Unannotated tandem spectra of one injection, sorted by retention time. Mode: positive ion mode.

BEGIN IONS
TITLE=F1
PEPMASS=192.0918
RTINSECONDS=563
103.053 40
115.053 80
165.069 442
166.073 53
176.064 51
189.070 904
189.922 40
190.077 478
192.092 999
END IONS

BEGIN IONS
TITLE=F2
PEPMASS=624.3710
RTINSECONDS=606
133.084 90
168.101 113
177.110 92
241.155 340
297.203 116
354.240 162
380.251 105
493.299 125
543.349 102
613.386 217
613.885 147
621.365 360
621.870 173
624.372 999
END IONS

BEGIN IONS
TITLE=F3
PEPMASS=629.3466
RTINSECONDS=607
102.065 479
109.072 520
133.084 999
140.106 430
143.116 375
163.100 434
168.103 728
173.113 375
177.112 375
249.808 330
349.147 321
625.317 610
625.372 746
629.338 597
END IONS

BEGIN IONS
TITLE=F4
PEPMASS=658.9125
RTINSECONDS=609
140.106 408
168.102 841
239.139 999
240.141 174
310.213 349
324.228 125
336.190 189
338.208 889
339.209 169
352.223 226
354.202 140
451.290 232
650.916 405
651.416 227
END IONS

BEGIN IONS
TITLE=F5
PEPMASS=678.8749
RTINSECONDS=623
140.106 70
168.101 105
215.140 57
239.139 167
310.212 35
338.206 48
485.772 42
522.295 32
572.309 35
673.906 81
674.404 189
674.904 87
676.878 66
678.877 999
END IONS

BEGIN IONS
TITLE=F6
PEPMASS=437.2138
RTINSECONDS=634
129.089 23
157.084 94
195.062 35
223.095 84
237.110 81
309.127 52
310.134 21
323.145 121
324.151 28
337.158 29
351.176 83
371.158 23
433.311 29
437.215 999
END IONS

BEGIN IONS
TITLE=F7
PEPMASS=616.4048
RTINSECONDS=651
255.170 999
256.173 234
269.186 194
286.176 223
310.212 105
340.258 113
368.254 404
369.256 147
456.281 122
481.341 113
489.323 196
538.858 134
545.865 183
616.406 174
END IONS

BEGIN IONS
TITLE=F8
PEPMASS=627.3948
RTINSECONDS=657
170.117 216
269.186 999
270.189 144
382.270 491
383.274 229
482.318 99
493.307 124
495.352 106
531.852 245
532.353 199
542.841 276
616.405 151
616.906 204
627.396 202
END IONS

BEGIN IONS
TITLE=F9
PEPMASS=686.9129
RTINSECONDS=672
196.133 33
239.140 19
253.152 17
267.169 27
352.223 26
366.237 20
637.879 16
675.927 33
676.424 32
683.906 89
684.409 104
684.911 30
685.408 16
686.914 999
END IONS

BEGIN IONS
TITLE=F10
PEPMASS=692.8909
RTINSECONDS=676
168.103 124
168.139 248
196.133 565
197.136 161
215.139 169
267.170 309
400.724 110
401.725 134
402.227 107
536.310 114
687.923 111
688.425 464
688.919 147
692.893 999
END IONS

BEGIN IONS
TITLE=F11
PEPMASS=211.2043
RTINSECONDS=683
95.084 735
98.058 999
98.974 415
115.094 270
119.060 478
120.078 710
129.069 239
131.002 829
132.033 371
133.034 276
149.060 390
151.143 283
154.076 258
183.149 289
END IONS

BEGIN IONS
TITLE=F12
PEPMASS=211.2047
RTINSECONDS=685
98.973 839
114.054 239
114.090 227
119.057 447
120.078 662
128.045 190
131.000 521
135.044 202
138.126 368
144.080 190
154.072 999
166.161 227
170.093 264
185.074 294
END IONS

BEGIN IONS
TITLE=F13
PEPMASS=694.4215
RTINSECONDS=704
168.134 21
196.134 43
210.149 60
211.151 21
267.170 61
281.185 73
352.256 22
380.253 37
644.385 65
644.891 72
690.910 53
691.414 81
691.918 30
694.424 999
END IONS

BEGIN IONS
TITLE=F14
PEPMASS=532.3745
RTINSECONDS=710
95.084 71
142.025 999
345.350 61
373.346 143
374.352 48
416.389 166
417.394 50
514.370 55
532.376 98
END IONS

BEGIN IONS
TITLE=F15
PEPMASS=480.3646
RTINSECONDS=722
133.084 60
177.111 17
207.033 20
223.064 68
224.065 13
225.042 21
237.110 17
265.143 13
281.050 27
283.177 79
299.063 26
351.179 27
365.194 16
480.366 999
END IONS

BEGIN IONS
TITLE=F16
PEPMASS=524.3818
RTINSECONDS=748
107.965 60
112.085 53
129.987 44
133.084 79
141.112 999
142.116 93
177.111 48
197.971 56
226.951 44
327.202 114
353.267 54
522.597 897
END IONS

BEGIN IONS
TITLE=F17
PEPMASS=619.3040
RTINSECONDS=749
119.085 130
120.087 70
129.985 49
133.063 33
133.084 33
158.964 30
226.101 28
226.949 36
311.166 33
553.250 106
554.254 34
598.336 31
601.297 36
619.306 999
END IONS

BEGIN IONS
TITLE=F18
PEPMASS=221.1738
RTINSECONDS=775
96.937 349
109.968 376
114.947 500
119.047 328
121.099 290
131.083 274
132.959 295
137.963 311
145.082 252
155.975 354
159.945 392
169.943 365
188.963 274
191.086 999
END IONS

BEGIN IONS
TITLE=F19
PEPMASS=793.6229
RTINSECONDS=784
150.087 54
178.121 69
206.151 115
220.167 145
221.175 999
222.179 175
249.169 79
250.177 727
251.181 102
266.172 320
267.176 48
362.303 137
408.308 140
409.309 46
END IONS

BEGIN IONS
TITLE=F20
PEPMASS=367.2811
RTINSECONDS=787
95.084 462
113.018 259
132.981 265
133.088 290
140.069 345
151.096 333
151.148 302
184.888 419
195.063 512
197.949 284
255.085 321
267.001 444
281.100 999
367.283 901
END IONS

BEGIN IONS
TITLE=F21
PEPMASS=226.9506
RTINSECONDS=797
96.935 999
97.938 350
112.112 224
113.941 299
114.947 437
116.971 799
121.062 169
125.071 185
126.964 287
126.984 216
137.962 531
138.965 201
156.983 279
181.097 201
END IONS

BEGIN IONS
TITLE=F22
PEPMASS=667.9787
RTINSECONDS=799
117.090 142
124.078 187
133.084 999
144.076 210
166.090 225
177.112 396
188.102 183
210.115 119
221.139 131
226.951 181
232.130 121
399.340 125
523.471 347
524.477 174
END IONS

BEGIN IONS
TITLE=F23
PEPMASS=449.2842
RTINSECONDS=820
103.072 95
133.085 59
147.046 44
186.971 46
205.983 41
239.148 54
249.073 44
256.133 45
311.291 42
325.200 43
381.297 999
382.298 214
END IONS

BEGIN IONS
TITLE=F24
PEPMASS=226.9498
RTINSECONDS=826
95.047 172
96.935 999
97.941 207
107.080 185
109.967 449
115.959 172
116.969 224
126.965 295
127.971 317
137.963 387
138.970 251
141.933 255
143.024 220
165.055 216
END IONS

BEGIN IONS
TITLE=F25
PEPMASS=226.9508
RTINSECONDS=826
96.936 999
114.948 331
117.980 599
121.061 234
125.069 325
132.957 268
137.962 765
138.969 320
141.935 417
142.122 223
155.973 674
159.943 240
165.971 331
169.937 251
END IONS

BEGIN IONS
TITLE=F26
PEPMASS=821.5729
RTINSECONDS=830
98.070 71
112.085 356
119.084 580
120.087 50
141.112 999
142.114 54
146.095 40
226.950 47
679.459 66
681.470 145
682.475 60
722.497 152
723.505 56
END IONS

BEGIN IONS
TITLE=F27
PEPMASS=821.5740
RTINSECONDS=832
98.069 51
112.086 313
119.084 529
120.088 51
141.112 999
142.115 52
681.471 144
682.477 62
722.498 174
723.500 69
END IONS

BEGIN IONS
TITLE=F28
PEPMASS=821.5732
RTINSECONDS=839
98.069 56
112.085 348
119.084 549
120.087 44
141.112 999
142.115 59
146.095 40
679.456 47
681.471 151
682.473 63
722.498 142
723.503 78
END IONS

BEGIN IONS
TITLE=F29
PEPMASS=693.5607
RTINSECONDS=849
119.084 999
135.078 48
681.472 107
693.564 358
END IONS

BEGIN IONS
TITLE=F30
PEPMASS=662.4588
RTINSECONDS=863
99.078 140
133.084 449
177.112 425
188.104 191
221.138 240
226.952 264
523.473 999
524.475 228
650.968 164
651.469 152
659.481 489
659.977 317
660.485 234
662.460 470
END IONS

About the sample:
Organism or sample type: Xenorhabdus
Acquired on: impact
Preparation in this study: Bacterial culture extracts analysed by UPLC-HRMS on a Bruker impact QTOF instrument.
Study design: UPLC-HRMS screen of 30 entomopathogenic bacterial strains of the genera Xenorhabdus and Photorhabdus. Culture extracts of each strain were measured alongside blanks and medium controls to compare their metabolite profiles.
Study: Xenorhabdus Photorhabdus GoetheUni
Accession: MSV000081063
